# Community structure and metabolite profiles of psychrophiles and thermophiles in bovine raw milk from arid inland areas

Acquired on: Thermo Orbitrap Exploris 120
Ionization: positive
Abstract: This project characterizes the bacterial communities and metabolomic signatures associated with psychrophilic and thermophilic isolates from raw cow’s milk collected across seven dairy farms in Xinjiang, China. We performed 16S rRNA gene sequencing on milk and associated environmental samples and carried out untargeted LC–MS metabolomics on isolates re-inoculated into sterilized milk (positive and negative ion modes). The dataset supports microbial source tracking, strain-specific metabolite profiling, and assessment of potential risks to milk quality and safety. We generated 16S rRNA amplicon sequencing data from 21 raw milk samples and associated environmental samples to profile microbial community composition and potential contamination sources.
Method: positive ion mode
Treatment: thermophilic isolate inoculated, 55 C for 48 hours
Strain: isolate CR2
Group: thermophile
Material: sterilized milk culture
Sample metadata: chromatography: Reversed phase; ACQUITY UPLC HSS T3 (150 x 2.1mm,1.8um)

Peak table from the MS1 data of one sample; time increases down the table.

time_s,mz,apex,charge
287,395.291,2.3e5,1
287,262.238,7.2e4,-
287,286.238,1.7e5,-
287,590.403,1.4e5,1
287,251.733,2.2e5,2
287,334.296,6.3e4,-
288,200.165,1.8e5,1
288,216.196,1.7e5,-
288,238.178,7.2e4,-
288,376.203,5.9e4,-
288,222.147,2.9e5,1
288,406.202,2.1e5,1
288,423.228,1.5e5,1
288,267.121,1.1e5,-
288,438.264,9.8e4,1
288,306.243,2.5e5,1
288,264.233,1.4e5,1
289,219.175,1.5e5,1
289,387.171,3.3e5,1
289,291.144,3.5e5,1
289,308.171,2.6e5,1
289,336.202,2.0e5,1
289,205.107,1.2e5,-
289,515.155,9.6e4,1
290,430.332,1.1e5,1
290,244.227,9.0e4,-
290,304.285,6.2e4,-
290,497.145,1.6e5,-
290,396.326,8.1e4,1
290,424.156,6.5e4,-
291,351.215,5.7e5,1
291,346.259,2.3e5,1
291,325.119,1.6e5,1
291,311.222,1.6e5,1
291,195.138,1.4e5,1
291,347.101,1.2e5,1
291,383.328,7.5e4,-
291,383.152,3.1e5,1
291,401.278,1.2e5,1
291,352.249,1.1e5,1
291,235.170,1.1e5,-
291,213.149,8.7e4,-
291,360.293,1.2e5,1
291,303.084,1.1e5,-
291,398.342,8.0e4,1
291,378.171,7.2e4,1
292,329.169,8.4e4,-
292,269.136,5.3e5,1
292,125.096,1.3e5,-
292,247.154,9.6e4,-
292,209.154,8.5e4,-
292,113.060,8.2e4,-
292,603.184,8.1e4,1
292,274.238,6.0e4,-
292,191.143,1.7e5,-
292,549.138,7.3e4,1
292,527.155,5.5e5,1
292,778.487,6.3e4,1
293,307.191,7.4e4,-
293,315.178,5.7e4,-
294,343.254,7.4e4,2
294,497.145,3.0e5,1
294,284.259,7.3e4,-
294,271.060,1.8e5,1
294,479.155,7.1e4,1
295,605.200,6.6e4,-
295,159.117,5.9e4,-
295,415.172,4.8e5,1
295,380.262,5.7e4,-
296,437.153,4.7e5,1
296,397.161,1.8e5,1
296,297.170,9.8e4,1
296,377.819,2.9e5,2
296,252.215,8.8e4,3
296,302.197,7.1e4,-
296,118.086,4.8e5,-
296,186.185,8.0e4,-
296,542.508,6.6e4,-
297,177.055,2.9e5,1
297,180.175,1.3e5,-
297,437.122,4.4e5,1
297,415.140,3.1e5,1
297,397.129,2.9e5,1
297,198.186,1.9e5,-
297,221.081,7.8e4,-
297,251.092,7.5e4,-
297,324.197,7.0e4,-
297,607.266,6.7e4,1
297,427.426,6.4e4,-
297,416.353,1.9e5,1
297,439.223,9.7e4,-
297,426.028,5.8e4,-
298,599.394,9.6e4,1
298,581.382,8.3e4,1
298,288.290,7.0e4,-
298,304.285,8.4e4,-
298,348.275,7.0e4,-
298,359.327,1.4e5,1
298,599.500,5.8e4,-
299,295.227,2.9e5,1
